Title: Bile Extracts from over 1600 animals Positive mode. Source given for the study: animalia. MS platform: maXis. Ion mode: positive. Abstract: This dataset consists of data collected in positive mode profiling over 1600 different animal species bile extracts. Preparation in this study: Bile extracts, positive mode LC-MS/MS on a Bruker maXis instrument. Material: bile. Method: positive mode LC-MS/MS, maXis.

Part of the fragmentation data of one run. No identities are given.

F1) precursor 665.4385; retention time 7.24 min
BEGIN PEAKS
mz[245.0772]=20
mz[333.2381]=100
mz[334.2408]=16
mz[355.1856]=17
END PEAKS

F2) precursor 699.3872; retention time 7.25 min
BEGIN PEAKS
mz[184.0740]=100
mz[189.0168]=9
mz[245.0774]=25
mz[246.0814]=5
mz[271.0888]=5
mz[285.1100]=5
mz[355.1867]=22
mz[356.1711]=4
mz[365.2653]=39
mz[366.2714]=8
mz[367.1850]=27
mz[367.2704]=5
mz[368.1921]=7
END PEAKS

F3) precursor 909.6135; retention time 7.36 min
BEGIN PEAKS
mz[153.1077]=13
mz[184.0748]=33
mz[227.1688]=14
mz[227.1842]=14
mz[253.2070]=14
mz[297.2560]=21
mz[337.2902]=47
mz[349.2853]=16
mz[355.2945]=60
mz[356.2932]=19
mz[367.2943]=38
mz[385.3071]=56
mz[386.3143]=22
mz[403.3141]=25
mz[407.3030]=100
mz[408.3175]=25
mz[425.3143]=33
mz[443.3221]=65
mz[444.3237]=14
mz[461.3325]=73
mz[462.3350]=22
mz[479.3453]=20
mz[721.5702]=16
mz[757.5844]=14
mz[757.6263]=25
mz[775.6098]=13
mz[793.6213]=13
mz[907.6285]=16
END PEAKS

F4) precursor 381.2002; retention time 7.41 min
BEGIN PEAKS
mz[109.1078]=5
mz[171.0082]=6
mz[189.0183]=100
mz[190.0179]=10
mz[285.1051]=42
mz[286.1047]=5
mz[379.2821]=20
mz[381.2000]=16
END PEAKS

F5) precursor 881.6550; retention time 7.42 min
BEGIN PEAKS
mz[125.0978]=11
mz[184.0763]=15
mz[211.1550]=8
mz[225.1659]=8
mz[251.1802]=12
mz[253.1935]=30
mz[254.1974]=12
mz[255.2100]=13
mz[269.1912]=10
mz[271.2042]=28
mz[297.2206]=8
mz[349.2847]=8
mz[361.2881]=58
mz[362.2908]=15
mz[379.2950]=100
mz[380.3056]=30
mz[381.2956]=8
mz[395.2943]=48
mz[396.2935]=12
mz[397.2187]=8
mz[397.3029]=51
mz[398.3155]=14
mz[413.3044]=22
mz[415.3224]=17
mz[416.3205]=9
mz[791.5859]=13
mz[792.6096]=8
mz[809.6078]=15
END PEAKS

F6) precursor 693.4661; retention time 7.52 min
BEGIN PEAKS
mz[171.0093]=8
mz[184.0764]=23
mz[189.0189]=58
mz[190.0196]=11
mz[245.0653]=8
mz[285.1099]=60
mz[286.0853]=7
mz[286.1122]=8
mz[333.2357]=40
mz[333.2849]=12
mz[334.2444]=6
mz[335.1761]=5
mz[335.2546]=65
mz[336.2499]=10
mz[337.2123]=6
mz[337.2407]=7
mz[351.2754]=5
mz[362.1977]=7
mz[363.2671]=6
mz[371.2186]=5
mz[377.2100]=6
mz[381.2030]=100
mz[382.1646]=8
mz[382.2121]=16
mz[549.4852]=7
mz[691.3911]=7
mz[691.4424]=11
mz[691.5076]=10
END PEAKS

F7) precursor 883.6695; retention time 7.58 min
BEGIN PEAKS
mz[251.1781]=16
mz[253.1937]=37
mz[255.2091]=16
mz[271.2065]=16
mz[281.2262]=12
mz[297.2230]=12
mz[315.2246]=13
mz[361.2892]=87
mz[362.2924]=27
mz[367.3009]=21
mz[379.2967]=100
mz[380.2979]=30
mz[385.3101]=11
mz[395.2887]=9
mz[397.3090]=89
mz[398.3064]=23
mz[413.3050]=11
mz[415.3185]=33
mz[757.5944]=12
mz[775.6044]=25
mz[776.6091]=11
mz[793.6125]=24
mz[794.6227]=15
mz[811.5807]=10
mz[811.6385]=12
mz[812.6292]=10
mz[829.6330]=12
mz[830.6427]=11
END PEAKS

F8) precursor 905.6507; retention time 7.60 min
BEGIN PEAKS
mz[184.0780]=2
mz[186.0748]=1
mz[204.0858]=1
mz[337.2867]=2
mz[355.2992]=2
mz[361.2894]=1
mz[363.2620]=1
mz[367.3073]=2
mz[368.3029]=1
mz[379.2956]=1
mz[380.2948]=1
mz[385.3090]=2
mz[386.3190]=1
mz[397.2922]=1
mz[397.3174]=1
mz[415.3276]=1
mz[435.2355]=1
mz[435.2686]=1
mz[757.6242]=1
mz[775.5921]=1
mz[776.6091]=1
mz[794.6174]=1
mz[811.6551]=1
mz[812.5958]=1
mz[903.4764]=1
mz[903.5414]=2
mz[903.6293]=7
mz[905.6501]=100
END PEAKS

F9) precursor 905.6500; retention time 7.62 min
BEGIN PEAKS
mz[185.0822]=1
mz[233.1922]=1
mz[253.1941]=1
mz[264.2395]=1
mz[337.2435]=1
mz[337.2845]=1
mz[349.2786]=1
mz[355.3033]=1
mz[361.2751]=1
mz[362.2810]=1
mz[367.2999]=2
mz[368.3070]=1
mz[379.2943]=1
mz[380.3013]=1
mz[385.2876]=1
mz[385.3141]=2
mz[386.3087]=1
mz[398.3011]=1
mz[403.3190]=1
mz[414.2939]=1
mz[437.3138]=1
mz[519.3129]=1
mz[721.6280]=1
mz[902.5980]=1
mz[903.5245]=1
mz[903.5844]=1
mz[903.6384]=5
mz[905.6524]=100
END PEAKS

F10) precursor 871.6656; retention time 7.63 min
BEGIN PEAKS
mz[184.0740]=12
mz[213.1658]=13
mz[239.1785]=18
mz[251.1809]=19
mz[253.1967]=39
mz[347.2693]=21
mz[349.2875]=64
mz[351.3000]=12
mz[365.2801]=14
mz[367.2979]=60
mz[368.2968]=13
mz[369.3108]=14
mz[379.2975]=23
mz[380.2992]=11
mz[385.3116]=19
mz[397.3051]=21
mz[745.5962]=27
mz[746.6023]=18
mz[763.6013]=100
mz[764.6042]=42
mz[765.6083]=16
mz[781.6133]=82
mz[782.6171]=50
mz[783.6152]=17
mz[799.6224]=52
mz[800.6255]=37
mz[817.6359]=29
mz[818.6425]=15
END PEAKS

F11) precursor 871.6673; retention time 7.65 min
BEGIN PEAKS
mz[239.1821]=12
mz[241.1931]=14
mz[251.1797]=16
mz[253.1955]=44
mz[255.2089]=16
mz[281.2229]=11
mz[347.2699]=17
mz[349.2865]=48
mz[351.3028]=17
mz[365.2833]=14
mz[367.2980]=58
mz[368.3051]=21
mz[369.3098]=13
mz[379.2961]=29
mz[385.3097]=23
mz[397.3092]=28
mz[398.3077]=12
mz[745.5939]=29
mz[746.5869]=18
mz[763.6047]=96
mz[764.6111]=56
mz[765.6082]=15
mz[781.6162]=100
mz[782.6190]=49
mz[783.6216]=15
mz[799.6250]=47
mz[800.6212]=27
mz[817.6339]=30
END PEAKS

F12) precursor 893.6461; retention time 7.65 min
BEGIN PEAKS
mz[125.0978]=3
mz[184.0708]=7
mz[213.1672]=2
mz[253.1931]=6
mz[255.2034]=2
mz[269.1891]=2
mz[271.2067]=8
mz[272.2051]=3
mz[273.2013]=2
mz[281.2290]=2
mz[287.2277]=2
mz[361.2864]=8
mz[379.2301]=2
mz[379.2998]=19
mz[380.2969]=5
mz[397.3039]=11
mz[398.3066]=4
mz[407.3001]=2
mz[409.3019]=3
mz[410.3069]=2
mz[415.2978]=2
mz[427.3166]=2
mz[531.2848]=2
mz[841.6376]=2
mz[842.6417]=2
mz[889.6346]=2
mz[891.6289]=14
mz[893.6514]=100
END PEAKS

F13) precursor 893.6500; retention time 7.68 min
BEGIN PEAKS
mz[125.0953]=6
mz[184.0728]=9
mz[211.1503]=5
mz[213.1673]=6
mz[226.1663]=4
mz[253.1920]=10
mz[254.2007]=6
mz[255.2124]=8
mz[271.2042]=14
mz[273.2150]=7
mz[297.2177]=5
mz[361.2906]=14
mz[367.2979]=6
mz[379.2248]=4
mz[379.3029]=29
mz[380.3001]=9
mz[395.2212]=4
mz[397.3101]=23
mz[398.3183]=5
mz[409.3000]=8
mz[415.3286]=6
mz[496.3195]=4
mz[519.2951]=6
mz[521.3488]=6
mz[841.6296]=5
mz[889.6583]=4
mz[891.6276]=42
mz[893.6464]=100
END PEAKS

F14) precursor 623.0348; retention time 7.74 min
BEGIN PEAKS
mz[245.0815]=7
mz[269.9399]=7
mz[287.9507]=6
mz[289.9386]=9
mz[290.9265]=4
mz[309.9464]=7
mz[331.9482]=15
mz[341.1747]=5
mz[349.9570]=5
mz[351.9607]=7
mz[353.9588]=6
mz[373.9666]=6
mz[391.9724]=5
mz[393.9709]=26
mz[395.9502]=5
mz[411.9813]=7
mz[413.9727]=15
mz[415.9714]=24
mz[455.9839]=22
mz[457.9840]=6
mz[475.9948]=31
mz[477.9872]=38
mz[478.9902]=5
mz[540.0060]=100
mz[541.0092]=13
mz[558.0181]=30
mz[559.0151]=5
mz[623.0319]=98
END PEAKS

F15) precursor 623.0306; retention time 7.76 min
BEGIN PEAKS
mz[125.9929]=5
mz[168.0015]=4
mz[287.9516]=5
mz[289.9415]=7
mz[291.9327]=5
mz[331.9505]=11
mz[341.1628]=4
mz[351.9569]=7
mz[352.9425]=5
mz[353.9499]=6
mz[373.9547]=5
mz[393.9697]=23
mz[394.9744]=4
mz[395.9676]=5
mz[413.9712]=14
mz[414.9540]=6
mz[415.9673]=16
mz[416.9619]=4
mz[455.9891]=18
mz[457.9841]=6
mz[475.9938]=24
mz[477.9859]=41
mz[478.9929]=5
mz[539.8812]=5
mz[540.0056]=100
mz[541.0087]=12
mz[558.0172]=30
mz[623.0303]=81
END PEAKS

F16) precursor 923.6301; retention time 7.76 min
BEGIN PEAKS
mz[184.0779]=7
mz[215.1796]=6
mz[231.1666]=6
mz[253.1890]=21
mz[255.2104]=7
mz[323.2759]=6
mz[349.2850]=12
mz[351.3011]=49
mz[352.3054]=18
mz[367.2977]=68
mz[368.3007]=20
mz[369.3144]=48
mz[370.3175]=21
mz[385.2331]=7
mz[385.3048]=100
mz[386.3073]=22
mz[387.3217]=10
mz[403.3173]=49
mz[404.3222]=17
mz[449.2422]=9
mz[449.2753]=20
mz[450.2776]=9
mz[772.6340]=5
mz[789.6141]=10
mz[807.6411]=7
mz[919.6505]=6
mz[921.9750]=7
mz[922.0214]=10
END PEAKS

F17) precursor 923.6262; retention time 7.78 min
BEGIN PEAKS
mz[185.1342]=7
mz[241.2074]=7
mz[253.1904]=19
mz[255.2132]=9
mz[257.1950]=8
mz[269.2037]=7
mz[281.2232]=8
mz[323.2682]=10
mz[349.2820]=14
mz[350.2816]=8
mz[351.3011]=79
mz[352.3163]=10
mz[367.2974]=73
mz[368.3021]=29
mz[369.3133]=40
mz[370.3174]=16
mz[385.2135]=12
mz[385.3074]=100
mz[386.3112]=27
mz[387.3132]=15
mz[403.3224]=70
mz[404.2993]=9
mz[404.3376]=9
mz[421.3314]=10
mz[449.2320]=9
mz[449.2705]=19
mz[450.2465]=9
mz[922.0098]=19
END PEAKS

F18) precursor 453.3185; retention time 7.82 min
BEGIN PEAKS
mz[109.0991]=1
mz[111.0462]=1
mz[145.0426]=1
mz[147.1165]=1
mz[167.0182]=1
mz[171.1176]=1
mz[173.1380]=1
mz[183.0523]=1
mz[184.0803]=1
mz[189.0835]=1
mz[217.1984]=1
mz[267.1987]=1
mz[270.2000]=1
mz[365.3105]=2
mz[366.3193]=1
mz[367.3219]=1
mz[411.2781]=1
mz[413.1688]=1
mz[413.2026]=1
mz[451.2833]=1
mz[451.3269]=1
mz[453.3175]=100
END PEAKS

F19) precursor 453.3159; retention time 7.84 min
BEGIN PEAKS
mz[101.0606]=3
mz[127.1078]=2
mz[139.1103]=3
mz[173.1397]=3
mz[189.1523]=2
mz[236.2099]=2
mz[253.1922]=2
mz[256.2133]=2
mz[259.1563]=2
mz[309.2195]=2
mz[365.3085]=3
mz[391.2896]=2
mz[413.2108]=4
mz[419.2896]=2
mz[451.2822]=2
mz[451.3183]=7
mz[453.3191]=100
END PEAKS

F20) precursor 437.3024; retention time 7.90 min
BEGIN PEAKS
mz[96.0940]=2
mz[106.0804]=2
mz[109.0902]=3
mz[119.0867]=3
mz[156.1437]=2
mz[157.1037]=2
mz[161.1408]=2
mz[177.1238]=4
mz[184.0756]=3
mz[188.1581]=2
mz[215.1039]=2
mz[229.1965]=3
mz[263.1016]=3
mz[285.1103]=3
mz[313.2531]=3
mz[371.2783]=3
mz[397.2440]=3
mz[435.2710]=2
mz[435.3011]=3
mz[435.3438]=4
mz[437.2999]=100
END PEAKS

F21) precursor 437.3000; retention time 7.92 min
BEGIN PEAKS
mz[119.0826]=6
mz[131.0804]=7
mz[147.1185]=5
mz[153.0236]=5
mz[189.0207]=7
mz[190.0186]=8
mz[195.1181]=5
mz[215.1372]=5
mz[215.1798]=6
mz[222.1052]=5
mz[351.2753]=5
mz[351.3040]=8
mz[397.2356]=8
mz[397.2983]=11
mz[435.2784]=9
mz[437.2944]=100
END PEAKS

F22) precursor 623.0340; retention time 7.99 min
BEGIN PEAKS
mz[247.9353]=4
mz[289.9417]=8
mz[290.9305]=5
mz[331.9533]=10
mz[349.2872]=5
mz[349.9597]=4
mz[351.9579]=9
mz[353.9532]=8
mz[393.9672]=24
mz[413.9720]=11
mz[415.9280]=4
mz[415.9724]=12
mz[416.9522]=4
mz[455.9918]=14
mz[457.9844]=7
mz[475.9947]=19
mz[477.9887]=38
mz[478.9906]=4
mz[540.0049]=100
mz[541.0117]=14
mz[558.0175]=34
mz[621.4268]=5
mz[623.0323]=69
END PEAKS

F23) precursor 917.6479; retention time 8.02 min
BEGIN PEAKS
mz[171.0871]=3
mz[184.0723]=4
mz[188.1472]=2
mz[201.1493]=2
mz[209.1414]=3
mz[211.1288]=2
mz[253.1964]=3
mz[256.1997]=4
mz[271.2006]=2
mz[281.2319]=3
mz[284.0022]=2
mz[337.2902]=3
mz[351.2989]=2
mz[367.2851]=7
mz[379.3057]=3
mz[381.2754]=4
mz[385.3179]=8
mz[399.3214]=2
mz[401.3286]=3
mz[403.3000]=3
mz[473.3292]=3
mz[494.3122]=2
mz[541.3516]=2
mz[544.3475]=3
mz[848.6226]=2
mz[914.5629]=3
mz[915.6068]=4
mz[917.6497]=100
END PEAKS

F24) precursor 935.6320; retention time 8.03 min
BEGIN PEAKS
mz[109.1043]=17
mz[253.1950]=41
mz[255.2089]=29
mz[351.2780]=14
mz[351.3102]=48
mz[352.3081]=19
mz[361.2818]=32
mz[363.3098]=32
mz[367.2865]=36
mz[367.3058]=34
mz[369.3184]=35
mz[370.3138]=16
mz[379.2959]=76
mz[380.3000]=26
mz[381.3152]=96
mz[382.3207]=51
mz[385.3073]=100
mz[386.3077]=17
mz[397.3070]=46
mz[399.3105]=34
mz[403.3221]=56
mz[404.3271]=24
mz[415.2963]=12
mz[421.3178]=13
mz[449.2708]=35
mz[801.6213]=12
mz[837.6696]=13
mz[855.6801]=22
END PEAKS

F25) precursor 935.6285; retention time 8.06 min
BEGIN PEAKS
mz[184.0752]=11
mz[253.1877]=12
mz[271.2052]=16
mz[273.2220]=12
mz[281.2216]=13
mz[351.2991]=30
mz[352.3075]=17
mz[361.2963]=14
mz[363.3048]=39
mz[364.3139]=13
mz[367.2986]=37
mz[368.3024]=14
mz[369.3079]=27
mz[379.2998]=50
mz[380.3085]=14
mz[381.3116]=99
mz[382.3202]=34
mz[385.3054]=100
mz[386.3062]=30
mz[397.3102]=43
mz[398.3135]=11
mz[399.3269]=37
mz[403.3171]=51
mz[405.3390]=12
mz[417.3220]=20
mz[449.2769]=20
mz[802.6008]=11
mz[855.6806]=13
END PEAKS

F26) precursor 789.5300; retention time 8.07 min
BEGIN PEAKS
mz[184.0739]=61
mz[185.0775]=5
mz[399.2478]=92
mz[400.2539]=24
mz[411.2520]=9
mz[413.2663]=100
mz[414.2655]=27
mz[415.2701]=6
END PEAKS

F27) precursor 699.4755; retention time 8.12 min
BEGIN PEAKS
mz[98.0748]=6
mz[146.9894]=5
mz[184.0745]=100
mz[199.1433]=5
mz[226.9518]=18
mz[266.2643]=4
mz[279.2672]=4
mz[301.1411]=6
mz[312.1536]=4
mz[337.0657]=4
mz[337.2701]=14
mz[338.2836]=7
mz[349.2744]=5
mz[359.0421]=6
mz[371.2332]=5
mz[381.2779]=4
mz[413.2537]=14
mz[514.4576]=15
mz[515.4638]=5
mz[560.5151]=5
mz[633.1385]=6
mz[638.4144]=9
mz[638.4565]=16
mz[638.5096]=8
mz[696.4507]=8
mz[697.4444]=11
mz[697.5168]=18
mz[699.4807]=32
END PEAKS

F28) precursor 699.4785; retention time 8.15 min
BEGIN PEAKS
mz[184.0742]=100
mz[226.9528]=8
mz[269.2045]=6
mz[301.1366]=5
mz[307.2261]=4
mz[337.2724]=14
mz[413.2098]=5
mz[413.2650]=10
mz[414.2642]=5
mz[442.3033]=4
mz[563.2645]=4
mz[638.4519]=7
mz[639.4213]=4
mz[697.4600]=8
mz[699.4734]=38
END PEAKS

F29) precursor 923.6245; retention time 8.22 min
BEGIN PEAKS
mz[241.1886]=15
mz[253.1912]=18
mz[271.1972]=11
mz[349.2899]=17
mz[351.3000]=78
mz[352.3098]=21
mz[353.3106]=14
mz[367.2979]=44
mz[368.3004]=16
mz[369.3137]=100
mz[370.3133]=22
mz[385.3085]=89
mz[386.3083]=28
mz[403.3240]=30
mz[735.6132]=11
mz[753.5790]=21
mz[753.6158]=21
mz[754.5939]=11
mz[771.6264]=27
mz[772.6133]=13
mz[789.6504]=20
mz[807.6542]=26
mz[808.6435]=14
mz[825.6507]=17
mz[826.6304]=12
mz[843.6396]=13
mz[843.6937]=10
mz[922.0115]=11
END PEAKS

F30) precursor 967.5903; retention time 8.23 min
BEGIN PEAKS
mz[226.9404]=5
mz[331.2274]=3
mz[367.2987]=5
mz[368.3043]=5
mz[385.3087]=6
mz[443.2735]=4
mz[502.4026]=3
mz[533.2628]=4
mz[537.3618]=3
mz[577.3774]=4
mz[682.1915]=3
mz[737.0189]=3
mz[769.4753]=5
mz[770.5089]=4
mz[795.6291]=3
mz[796.6235]=4
mz[847.6478]=13
mz[847.7502]=3
mz[848.6533]=5
mz[849.6694]=3
mz[866.6444]=3
mz[889.6546]=4
mz[891.5331]=3
mz[891.6003]=3
mz[895.8320]=4
mz[964.5789]=4
mz[965.5380]=4
mz[967.5894]=100
END PEAKS

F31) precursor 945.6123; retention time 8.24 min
BEGIN PEAKS
mz[149.1337]=5
mz[184.8830]=4
mz[226.9475]=5
mz[253.1425]=5
mz[354.8217]=5
mz[368.2968]=5
mz[381.2867]=4
mz[413.2716]=6
mz[426.7920]=4
mz[443.3240]=6
mz[517.3614]=5
mz[555.4200]=5
mz[557.3581]=6
mz[830.4736]=5
mz[847.5272]=12
mz[847.6389]=80
mz[848.4055]=5
mz[848.6458]=52
mz[849.5700]=7
mz[849.6266]=14
mz[863.6497]=7
mz[865.5668]=32
mz[865.6497]=100
mz[866.5189]=11
mz[866.6592]=57
mz[867.5828]=7
mz[867.6879]=14
mz[868.6531]=5
END PEAKS

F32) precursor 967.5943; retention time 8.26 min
BEGIN PEAKS
mz[184.0823]=5
mz[200.9522]=4
mz[319.2522]=4
mz[367.2918]=4
mz[399.2848]=3
mz[427.2726]=3
mz[437.0826]=3
mz[493.3278]=3
mz[531.3835]=3
mz[563.2714]=8
mz[628.3875]=4
mz[633.4506]=4
mz[645.4850]=4
mz[769.4815]=6
mz[770.4766]=4
mz[771.4950]=4
mz[835.6078]=3
mz[847.4970]=4
mz[847.5530]=5
mz[847.6411]=8
mz[847.7062]=5
mz[848.6854]=5
mz[872.6768]=3
mz[964.6602]=4
mz[965.5510]=5
mz[965.5996]=6
mz[965.6743]=3
mz[967.5904]=100
END PEAKS

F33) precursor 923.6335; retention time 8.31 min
BEGIN PEAKS
mz[215.1713]=15
mz[242.1986]=12
mz[253.1950]=24
mz[255.2147]=13
mz[281.2303]=14
mz[349.2872]=21
mz[351.2473]=18
mz[351.3036]=65
mz[352.3106]=35
mz[353.3153]=13
mz[367.2976]=69
mz[369.3161]=100
mz[370.3024]=17
mz[370.3192]=16
mz[385.3084]=65
mz[386.3076]=17
mz[387.3286]=12
mz[403.3148]=38
mz[404.3310]=15
mz[753.6175]=30
mz[754.6169]=19
mz[771.6344]=33
mz[772.6357]=15
mz[789.6522]=22
mz[790.6501]=20
mz[807.6490]=18
mz[825.6628]=13
mz[922.0117]=16
END PEAKS

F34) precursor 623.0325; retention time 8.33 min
BEGIN PEAKS
mz[243.9392]=5
mz[269.9417]=7
mz[287.9487]=12
mz[289.9447]=8
mz[290.9333]=7
mz[292.9153]=5
mz[311.9470]=8
mz[331.9517]=12
mz[349.9671]=6
mz[351.9631]=7
mz[352.9120]=6
mz[353.9497]=5
mz[354.9419]=5
mz[393.9678]=19
mz[413.9772]=13
mz[415.9768]=15
mz[455.9791]=20
mz[457.9788]=7
mz[475.9877]=24
mz[476.9891]=5
mz[477.9858]=41
mz[478.9857]=6
mz[540.0099]=93
mz[541.0085]=16
mz[558.0139]=36
mz[559.0184]=6
mz[621.4179]=5
mz[623.0293]=100
END PEAKS

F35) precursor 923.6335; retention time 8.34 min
BEGIN PEAKS
mz[215.1815]=12
mz[241.1967]=11
mz[253.1976]=27
mz[273.2244]=12
mz[281.2361]=8
mz[349.2839]=15
mz[350.2896]=8
mz[351.2997]=50
mz[352.3021]=22
mz[353.3054]=14
mz[367.3048]=24
mz[368.3028]=8
mz[369.3157]=100
mz[370.3195]=33
mz[371.3188]=9
mz[385.3037]=63
mz[386.3167]=18
mz[403.3181]=32
mz[753.6083]=13
mz[754.6252]=10
mz[771.6276]=31
mz[772.6293]=17
mz[789.6447]=22
mz[790.6315]=24
mz[807.6400]=13
mz[808.6614]=9
mz[825.6784]=15
mz[843.6732]=11
END PEAKS

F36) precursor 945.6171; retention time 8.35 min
BEGIN PEAKS
mz[184.0768]=8
mz[200.9444]=8
mz[226.9423]=7
mz[378.9187]=7
mz[414.2814]=5
mz[427.2666]=5
mz[427.3028]=6
mz[462.3737]=5
mz[479.2616]=6
mz[534.7847]=6
mz[561.2595]=6
mz[829.6304]=8
mz[847.4441]=6
mz[847.6405]=53
mz[847.7253]=6
mz[848.6537]=35
mz[865.6577]=100
mz[866.4888]=5
mz[866.5281]=10
mz[866.6620]=65
mz[867.4875]=6
mz[867.5692]=8
mz[867.6600]=17
mz[868.6536]=6
mz[941.6586]=7
mz[942.6044]=8
mz[942.6539]=15
mz[945.6169]=11
END PEAKS

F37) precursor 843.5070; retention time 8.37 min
BEGIN PEAKS
mz[149.1372]=7
mz[151.1402]=6
mz[184.0737]=100
mz[185.0768]=7
mz[226.9375]=5
mz[227.1756]=6
mz[241.2087]=5
mz[253.1934]=6
mz[337.2829]=10
mz[338.2853]=6
mz[339.3040]=5
mz[351.3060]=6
mz[355.2980]=10
mz[368.8915]=5
mz[369.2997]=7
mz[441.2995]=10
mz[442.2957]=7
mz[504.3144]=6
mz[563.2650]=6
mz[723.4206]=10
mz[723.5626]=19
mz[724.5524]=9
mz[725.5586]=7
mz[751.6039]=5
mz[769.5890]=5
mz[773.5151]=5
mz[841.5133]=5
mz[843.5106]=94
END PEAKS

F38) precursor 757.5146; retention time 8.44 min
BEGIN PEAKS
mz[184.0744]=100
mz[185.0790]=7
mz[226.9451]=4
mz[245.0626]=4
mz[341.1716]=4
mz[441.2910]=4
mz[612.5597]=5
mz[755.4832]=26
END PEAKS

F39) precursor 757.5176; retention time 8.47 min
BEGIN PEAKS
mz[184.0743]=100
mz[185.0776]=6
mz[341.1707]=5
mz[441.3016]=10
mz[612.5613]=8
mz[755.4794]=53
mz[757.5103]=74
END PEAKS

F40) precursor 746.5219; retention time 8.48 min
BEGIN PEAKS
mz[115.0807]=11
mz[117.0924]=13
mz[164.0109]=28
mz[175.1242]=13
mz[184.0747]=100
mz[200.9549]=18
mz[233.1738]=15
mz[245.0774]=13
mz[279.2746]=10
mz[313.1937]=10
mz[336.9236]=10
mz[359.2484]=11
mz[361.2384]=11
mz[361.2723]=22
mz[364.2511]=10
mz[387.2640]=12
mz[389.2457]=14
mz[390.2611]=13
mz[404.9157]=11
mz[447.2945]=14
mz[505.3037]=13
mz[563.3856]=12
mz[585.5182]=20
mz[607.5012]=25
mz[703.4666]=19
mz[705.4925]=58
mz[706.4518]=11
mz[706.5047]=13
END PEAKS

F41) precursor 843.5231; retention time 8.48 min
BEGIN PEAKS
mz[146.9801]=6
mz[184.0745]=100
mz[185.0773]=19
mz[253.1456]=6
mz[254.2040]=7
mz[274.1722]=6
mz[335.2590]=6
mz[337.2580]=9
mz[337.2933]=17
mz[338.2769]=9
mz[367.2896]=7
mz[383.2707]=7
mz[385.3084]=9
mz[425.3105]=6
mz[441.2987]=8
mz[443.3119]=7
mz[461.3251]=7
mz[563.2618]=25
mz[721.5214]=18
mz[722.5347]=10
mz[723.5397]=22
mz[724.5499]=8
mz[752.5569]=7
mz[764.5504]=7
mz[769.6123]=13
mz[770.5748]=9
mz[841.5009]=35
mz[843.5292]=53
END PEAKS

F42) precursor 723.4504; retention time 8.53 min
BEGIN PEAKS
mz[107.0894]=8
mz[158.9700]=6
mz[177.1719]=6
mz[184.0747]=17
mz[203.1800]=8
mz[213.1671]=7
mz[279.2662]=13
mz[330.2851]=11
mz[337.2717]=7
mz[349.2918]=6
mz[361.2704]=28
mz[363.2851]=9
mz[364.2589]=12
mz[549.4702]=17
mz[550.4628]=7
mz[585.5229]=27
mz[586.5190]=13
mz[625.3631]=6
mz[625.4836]=100
mz[626.4890]=43
mz[627.4980]=9
mz[643.3265]=9
mz[643.3845]=11
mz[643.4905]=97
mz[644.4826]=35
mz[645.5081]=9
mz[721.3838]=6
mz[721.5258]=31
END PEAKS

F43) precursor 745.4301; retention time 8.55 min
BEGIN PEAKS
mz[120.9700]=7
mz[142.9410]=30
mz[164.0124]=8
mz[184.0730]=30
mz[185.0798]=4
mz[200.9563]=7
mz[216.9116]=4
mz[226.9478]=4
mz[270.9719]=3
mz[336.9249]=5
mz[355.1721]=3
mz[404.9138]=4
mz[545.2210]=3
mz[545.2569]=3
mz[585.5281]=9
mz[606.4460]=4
mz[607.4880]=7
mz[625.3662]=5
mz[625.4519]=44
mz[625.4862]=49
mz[626.4931]=20
mz[627.4863]=4
mz[703.4518]=5
mz[705.4017]=4
mz[705.4725]=14
mz[743.4934]=8
mz[743.5452]=6
mz[745.4252]=100
END PEAKS

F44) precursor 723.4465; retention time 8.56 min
BEGIN PEAKS
mz[95.0883]=8
mz[184.0745]=11
mz[203.1814]=10
mz[253.1869]=7
mz[267.2061]=9
mz[279.2669]=11
mz[330.2684]=6
mz[337.2750]=8
mz[349.2963]=8
mz[361.2681]=17
mz[549.4631]=25
mz[567.4703]=7
mz[585.4250]=7
mz[585.5228]=27
mz[586.5186]=10
mz[607.4617]=6
mz[625.3414]=9
mz[625.4797]=100
mz[626.4839]=33
mz[627.4850]=7
mz[643.3694]=8
mz[643.4095]=8
mz[643.4927]=81
mz[644.4044]=6
mz[644.4929]=37
mz[645.5016]=10
mz[720.5714]=7
mz[721.5358]=28
END PEAKS

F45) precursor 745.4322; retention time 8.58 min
BEGIN PEAKS
mz[107.0882]=3
mz[120.9562]=3
mz[142.9408]=30
mz[158.1154]=3
mz[164.0091]=16
mz[184.0254]=4
mz[184.0741]=31
mz[185.0789]=5
mz[200.9486]=6
mz[425.2605]=3
mz[425.2985]=5
mz[461.3063]=3
mz[467.3216]=3
mz[472.8838]=3
mz[502.2540]=3
mz[518.2610]=4
mz[545.2458]=9
mz[585.5146]=3
mz[607.5069]=5
mz[625.3395]=3
mz[625.4805]=39
mz[626.4980]=18
mz[705.4100]=4
mz[705.4904]=9
mz[741.4557]=3
mz[743.4011]=4
mz[743.4960]=5
mz[745.4296]=100
END PEAKS

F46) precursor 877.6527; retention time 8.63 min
BEGIN PEAKS
mz[146.9815]=6
mz[165.1307]=3
mz[200.9526]=9
mz[226.9577]=7
mz[255.2099]=4
mz[302.1405]=3
mz[325.8990]=3
mz[351.2955]=3
mz[397.3011]=3
mz[427.2739]=3
mz[441.3143]=3
mz[455.2973]=4
mz[467.3446]=3
mz[474.3507]=3
mz[537.2758]=4
mz[622.5046]=5
mz[625.4691]=5
mz[745.4326]=6
mz[745.6271]=4
mz[747.4905]=4
mz[805.4678]=4
mz[874.6308]=3
mz[875.4530]=5
mz[875.5115]=4
mz[875.5771]=4
mz[875.6127]=7
mz[875.6786]=4
mz[877.6498]=100
END PEAKS

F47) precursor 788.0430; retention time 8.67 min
BEGIN PEAKS
mz[164.0132]=4
mz[184.0745]=100
mz[185.0782]=16
mz[186.0780]=6
mz[649.5060]=4
mz[784.5781]=9
mz[785.5350]=10
mz[786.5419]=30
END PEAKS

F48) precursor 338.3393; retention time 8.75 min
BEGIN PEAKS
mz[95.0896]=50
mz[100.0786]=62
mz[102.0934]=76
mz[112.1025]=33
mz[114.0777]=33
mz[114.0937]=100
mz[121.1052]=31
mz[124.9976]=30
mz[153.1278]=41
mz[163.1415]=29
mz[200.2029]=34
mz[226.2127]=44
mz[245.0842]=49
END PEAKS

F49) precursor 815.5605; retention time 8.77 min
BEGIN PEAKS
mz[184.0744]=100
mz[185.0737]=8
mz[813.5289]=4
mz[815.5564]=33
END PEAKS

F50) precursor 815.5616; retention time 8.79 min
BEGIN PEAKS
mz[184.0743]=100
mz[185.0754]=8
mz[812.5153]=5
mz[813.5120]=6
mz[815.5599]=99
END PEAKS

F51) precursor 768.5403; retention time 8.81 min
BEGIN PEAKS
mz[142.9436]=5
mz[158.9623]=6
mz[171.1225]=4
mz[173.0983]=4
mz[184.0738]=100
mz[185.0750]=8
mz[186.0780]=6
mz[203.1787]=10
mz[204.1105]=4
mz[213.1634]=5
mz[223.9386]=5
mz[226.9528]=33
mz[227.0286]=5
mz[267.2687]=6
mz[336.2343]=4
mz[341.2728]=10
mz[341.3050]=27
mz[342.2994]=9
mz[361.2768]=6
mz[362.9246]=5
mz[563.2485]=5
mz[627.5250]=48
mz[628.4614]=4
mz[628.5338]=24
mz[651.4877]=7
mz[765.5215]=7
mz[765.5707]=5
mz[766.5488]=4
END PEAKS
